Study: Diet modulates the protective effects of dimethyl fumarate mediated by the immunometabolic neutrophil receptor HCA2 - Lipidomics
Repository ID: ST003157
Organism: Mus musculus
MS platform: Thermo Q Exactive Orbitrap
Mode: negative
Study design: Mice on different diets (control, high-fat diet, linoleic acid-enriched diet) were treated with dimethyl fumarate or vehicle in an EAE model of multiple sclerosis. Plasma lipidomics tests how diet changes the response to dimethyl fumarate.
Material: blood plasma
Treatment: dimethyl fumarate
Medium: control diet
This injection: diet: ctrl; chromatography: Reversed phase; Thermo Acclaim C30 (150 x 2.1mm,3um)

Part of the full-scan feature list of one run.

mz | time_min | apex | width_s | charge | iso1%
884.603 | 15.91 | 5.7e4 | 8 | - | -
537.902 | 15.91 | 4.5e4 | 35 | - | -
874.867 | 15.91 | 4.1e4 | 33 | - | -
806.610 | 15.94 | 6.4e5 | 12 | 1 | 54
674.588 | 15.94 | 4.7e5 | 10 | 1 | 45
701.608 | 15.94 | 4.1e5 | 12 | 1 | 46
874.599 | 15.94 | 1.3e5 | 10 | 1 | 54
918.665 | 15.94 | 1.1e5 | 16 | 1 | 63
942.585 | 15.94 | 6.5e4 | 12 | - | -
752.604 | 15.94 | 6.3e4 | 10 | - | -
1010.574 | 15.94 | 5.4e4 | 14 | - | -
884.674 | 15.94 | 4.0e4 | 10 | - | -
946.693 | 15.97 | 2.3e5 | 14 | 1 | 50
728.646 | 15.97 | 1.6e5 | 12 | 1 | 38
790.601 | 15.97 | 9.5e4 | 21 | 1 | 40
844.610 | 15.97 | 8.4e4 | 18 | - | -
798.602 | 15.97 | 7.5e4 | 7 | - | -
890.696 | 16.00 | 5.3e5 | 11 | 1 | 59
877.704 | 16.00 | 4.3e5 | 14 | 1 | 65
842.675 | 16.00 | 3.3e5 | 11 | 1 | 61
830.674 | 16.00 | 3.2e5 | 11 | - | -
652.590 | 16.00 | 2.4e5 | 11 | 1 | 43
794.608 | 16.00 | 2.1e5 | 11 | 1 | 51
958.686 | 16.00 | 1.8e5 | 11 | 1 | 46
2122.261 | 16.00 | 1.5e5 | 10 | 1 | 96
784.669 | 16.00 | 1.5e5 | 11 | - | -
796.668 | 16.00 | 1.5e5 | 11 | - | -
1134.616 | 16.00 | 1.4e5 | 17 | 1 | 61
1202.604 | 16.00 | 1.4e5 | 17 | 1 | 66
880.668 | 16.00 | 1.2e5 | 11 | 1 | 39
1539.570 | 16.00 | 1.1e5 | 19 | 1 | 69
932.795 | 16.00 | 1.0e5 | 11 | 1 | 78
1026.675 | 16.00 | 9.0e4 | 12 | - | -
1406.565 | 16.00 | 9.0e4 | 18 | - | -
1607.559 | 16.00 | 8.0e4 | 16 | 1 | 59
1393.562 | 16.00 | 7.7e4 | 12 | 1 | 44
1365.614 | 16.00 | 6.5e4 | 14 | 1 | 63
1221.821 | 16.00 | 6.4e4 | 10 | - | -
1515.524 | 16.00 | 6.0e4 | 33 | - | -
1474.552 | 16.00 | 5.7e4 | 22 | - | -
1013.677 | 16.00 | 5.7e4 | 14 | 1 | 97
1583.507 | 16.00 | 5.2e4 | 18 | 1 | 78
938.690 | 16.00 | 4.5e4 | 21 | - | -
1093.856 | 16.00 | 4.4e4 | 10 | - | -
2327.220 | 16.00 | 4.3e4 | 12 | - | -
1133.601 | 16.00 | 4.3e4 | 14 | - | -
1162.655 | 16.00 | 4.0e4 | 14 | - | -
1517.522 | 16.00 | 3.8e4 | 18 | - | -
1253.602 | 16.04 | 7.8e5 | 16 | 1 | 58
1321.589 | 16.04 | 5.6e5 | 16 | 1 | 59
1646.353 | 16.04 | 3.1e5 | 10 | 1 | 102
1714.340 | 16.04 | 2.9e5 | 12 | 1 | 88
1782.327 | 16.04 | 2.6e5 | 12 | 1 | 116
868.690 | 16.04 | 2.4e5 | 12 | 1 | 59
1131.643 | 16.04 | 2.3e5 | 18 | 1 | 62
1199.631 | 16.04 | 2.2e5 | 16 | 1 | 70
903.637 | 16.04 | 2.2e5 | 16 | 1 | 51
1063.655 | 16.04 | 2.2e5 | 16 | 1 | 52
1918.300 | 16.04 | 2.2e5 | 12 | 1 | 122
1267.618 | 16.04 | 2.2e5 | 16 | 1 | 62
1039.612 | 16.04 | 2.1e5 | 16 | 1 | 56
1850.311 | 16.04 | 2.1e5 | 14 | 1 | 124
1986.286 | 16.04 | 2.1e5 | 12 | 1 | 103
1335.606 | 16.04 | 1.9e5 | 16 | 1 | 55
862.668 | 16.04 | 1.8e5 | 14 | 1 | 56
1066.627 | 16.04 | 1.6e5 | 16 | 1 | 66
606.584 | 16.04 | 1.5e5 | 14 | 1 | 41
2054.273 | 16.04 | 1.5e5 | 12 | 1 | 122
998.643 | 16.04 | 1.4e5 | 17 | 1 | 55
1593.539 | 16.04 | 1.4e5 | 17 | 1 | 68
889.706 | 16.04 | 1.3e5 | 14 | - | -
2190.247 | 16.04 | 1.2e5 | 10 | 1 | 85
996.672 | 16.04 | 1.2e5 | 18 | - | -
1270.589 | 16.04 | 1.2e5 | 16 | 1 | 63
945.688 | 16.04 | 1.0e5 | 14 | - | -
822.687 | 16.04 | 9.1e4 | 10 | - | -
796.625 | 16.04 | 8.8e4 | 10 | - | -
991.609 | 16.04 | 7.7e4 | 11 | - | -
1025.678 | 16.04 | 7.5e4 | 14 | - | -
840.615 | 16.04 | 7.3e4 | 14 | - | -
1059.594 | 16.04 | 7.0e4 | 10 | - | -
1179.599 | 16.04 | 6.8e4 | 14 | - | -
2258.229 | 16.04 | 6.8e4 | 10 | 1 | 100
1043.624 | 16.04 | 6.7e4 | 14 | 1 | 58
1111.608 | 16.04 | 6.5e4 | 16 | 1 | 70
975.638 | 16.04 | 6.5e4 | 14 | 1 | 53
1195.570 | 16.04 | 6.4e4 | 16 | 1 | 46
1127.585 | 16.04 | 6.4e4 | 16 | 1 | 68
1229.639 | 16.04 | 6.1e4 | 16 | 1 | 73
669.580 | 16.04 | 5.7e4 | 21 | - | -
1247.582 | 16.04 | 5.6e4 | 16 | 1 | 90
1908.274 | 16.04 | 5.2e4 | 9 | - | -
1383.554 | 16.04 | 5.2e4 | 15 | 1 | 62
786.600 | 16.04 | 5.2e4 | 12 | - | -
1331.547 | 16.04 | 5.1e4 | 14 | - | -
817.680 | 16.04 | 4.9e4 | 12 | - | -
1932.317 | 16.04 | 4.9e4 | 10 | - | -
997.627 | 16.04 | 4.9e4 | 10 | - | -
2136.275 | 16.04 | 4.8e4 | 10 | 1 | 119
1065.618 | 16.04 | 4.7e4 | 18 | - | -
1297.628 | 16.04 | 4.6e4 | 17 | 1 | 84
936.676 | 16.04 | 4.5e4 | 14 | - | -
686.427 | 16.04 | 4.5e4 | 52 | - | -
642.561 | 16.04 | 4.0e4 | 12 | - | -
830.611 | 16.09 | 7.1e5 | 9 | 1 | 52
1389.577 | 16.09 | 3.9e5 | 17 | 1 | 65
1457.565 | 16.09 | 2.9e5 | 17 | 1 | 62
835.650 | 16.09 | 2.6e5 | 27 | 1 | 50
1525.552 | 16.09 | 2.3e5 | 17 | 1 | 61
971.624 | 16.09 | 2.1e5 | 17 | 1 | 57
1107.599 | 16.09 | 2.0e5 | 16 | 1 | 51
866.630 | 16.09 | 1.9e5 | 12 | 1 | 51
898.598 | 16.09 | 1.6e5 | 9 | 1 | 51
1403.593 | 16.09 | 1.5e5 | 18 | 1 | 68
845.762 | 16.09 | 1.5e5 | 15 | 1 | 57
930.655 | 16.09 | 1.4e5 | 16 | 1 | 54
1471.581 | 16.09 | 1.3e5 | 20 | 1 | 77
845.746 | 16.09 | 1.2e5 | 15 | 1 | 49
728.561 | 16.09 | 1.0e5 | 10 | - | -
1447.535 | 16.09 | 9.5e4 | 17 | 1 | 56
1338.578 | 16.09 | 9.4e4 | 19 | 1 | 63
1379.547 | 16.09 | 9.1e4 | 18 | 1 | 71
1661.529 | 16.09 | 7.3e4 | 21 | 1 | 82
1093.664 | 16.09 | 6.9e4 | 14 | 1 | 80
744.557 | 16.09 | 6.0e4 | 16 | - | -
957.690 | 16.09 | 5.7e4 | 12 | - | -
1461.553 | 16.09 | 5.1e4 | 16 | - | -
1529.536 | 16.09 | 5.1e4 | 15 | - | -
2205.265 | 16.09 | 5.0e4 | 10 | - | -
1501.582 | 16.09 | 4.9e4 | 14 | - | -
481.464 | 16.09 | 4.6e4 | 57 | - | -
2068.286 | 16.09 | 4.3e4 | 12 | 1 | 114
833.614 | 16.09 | 4.2e4 | 49 | - | -
1192.577 | 16.09 | 4.1e4 | 9 | - | -
696.616 | 16.09 | 3.9e4 | 15 | - | -
1175.585 | 16.12 | 1.7e5 | 16 | 1 | 57
1243.574 | 16.12 | 1.4e5 | 17 | 1 | 60
694.637 | 16.12 | 1.4e5 | 15 | 1 | 40
1311.559 | 16.12 | 1.1e5 | 18 | 1 | 68
868.644 | 16.12 | 9.7e4 | 14 | - | -
740.644 | 16.12 | 7.6e4 | 19 | - | -
966.582 | 16.12 | 7.2e4 | 9 | - | -
541.464 | 16.12 | 6.8e4 | 22 | - | -
1034.575 | 16.12 | 6.6e4 | 8 | - | -
1161.652 | 16.12 | 6.5e4 | 16 | - | -
1315.571 | 16.12 | 5.1e4 | 21 | 1 | 61
1407.570 | 16.12 | 4.8e4 | 23 | - | -
1542.538 | 16.12 | 4.7e4 | 24 | - | -
1475.555 | 16.12 | 4.6e4 | 17 | - | -
1610.529 | 16.12 | 3.9e4 | 16 | - | -
858.640 | 16.14 | 1.4e5 | 16 | - | -
1675.543 | 16.14 | 4.8e4 | 18 | - | -
1516.525 | 16.14 | 4.7e4 | 19 | - | -
757.627 | 16.17 | 6.5e4 | 10 | - | -
1180.797 | 16.17 | 3.9e4 | 8 | - | -
1053.764 | 16.20 | 5.9e4 | 11 | - | -
876.614 | 16.22 | 3.0e5 | 11 | 1 | 53
944.602 | 16.22 | 1.6e5 | 11 | 1 | 56
668.623 | 16.22 | 1.3e5 | 14 | 1 | 43
894.626 | 16.22 | 1.1e5 | 11 | 1 | 53
714.627 | 16.22 | 8.2e4 | 14 | 1 | 32
1148.565 | 16.22 | 7.5e4 | 11 | 1 | 56
832.649 | 16.24 | 6.6e5 | 9 | 1 | 51
886.702 | 16.24 | 2.2e5 | 11 | 1 | 57
920.678 | 16.24 | 2.1e5 | 25 | 1 | 59
1012.590 | 16.24 | 1.4e5 | 11 | 1 | 50
1080.576 | 16.24 | 1.0e5 | 11 | 1 | 56
1090.853 | 16.24 | 9.9e4 | 9 | 1 | 72
968.601 | 16.24 | 9.6e4 | 14 | 1 | 62
1046.640 | 16.24 | 8.4e4 | 11 | 1 | 53
730.579 | 16.24 | 7.9e4 | 11 | 1 | 37
1216.552 | 16.24 | 6.4e4 | 9 | 1 | 45
1284.536 | 16.24 | 5.0e4 | 8 | - | -
958.577 | 16.24 | 4.6e4 | 7 | 1 | 61
1114.631 | 16.24 | 4.6e4 | 10 | 1 | 61
1172.566 | 16.24 | 4.6e4 | 14 | - | -
1182.615 | 16.24 | 4.1e4 | 7 | - | -
859.663 | 16.29 | 6.3e5 | 11 | 1 | 56
978.652 | 16.29 | 2.7e5 | 11 | 1 | 53
856.693 | 16.29 | 2.5e5 | 11 | - | -
872.682 | 16.29 | 1.4e5 | 7 | - | -
770.609 | 16.29 | 1.1e5 | 11 | 1 | 40
1036.588 | 16.29 | 7.2e4 | 16 | 1 | 65
1104.576 | 16.29 | 6.0e4 | 14 | 1 | 58
992.664 | 16.29 | 5.2e4 | 11 | - | -
956.654 | 16.29 | 4.8e4 | 10 | - | -
565.127 | 16.29 | 4.6e4 | 80 | - | -
466.939 | 16.29 | 4.5e4 | 81 | - | -
988.667 | 16.29 | 4.0e4 | 14 | 1 | 61
874.703 | 16.33 | 6.8e5 | 11 | 1 | 55
756.595 | 16.33 | 5.4e5 | 12 | 1 | 46
828.698 | 16.33 | 4.2e5 | 11 | 1 | 55
678.608 | 16.33 | 2.3e5 | 11 | 1 | 42
900.613 | 16.33 | 1.7e5 | 14 | 1 | 55
942.691 | 16.33 | 1.5e5 | 11 | 1 | 52
632.601 | 16.33 | 1.4e5 | 11 | 1 | 45
864.676 | 16.33 | 1.3e5 | 11 | 1 | 54
693.550 | 16.33 | 1.2e5 | 10 | - | -
824.583 | 16.33 | 1.1e5 | 12 | 1 | 58
894.665 | 16.33 | 9.4e4 | 18 | 1 | 51
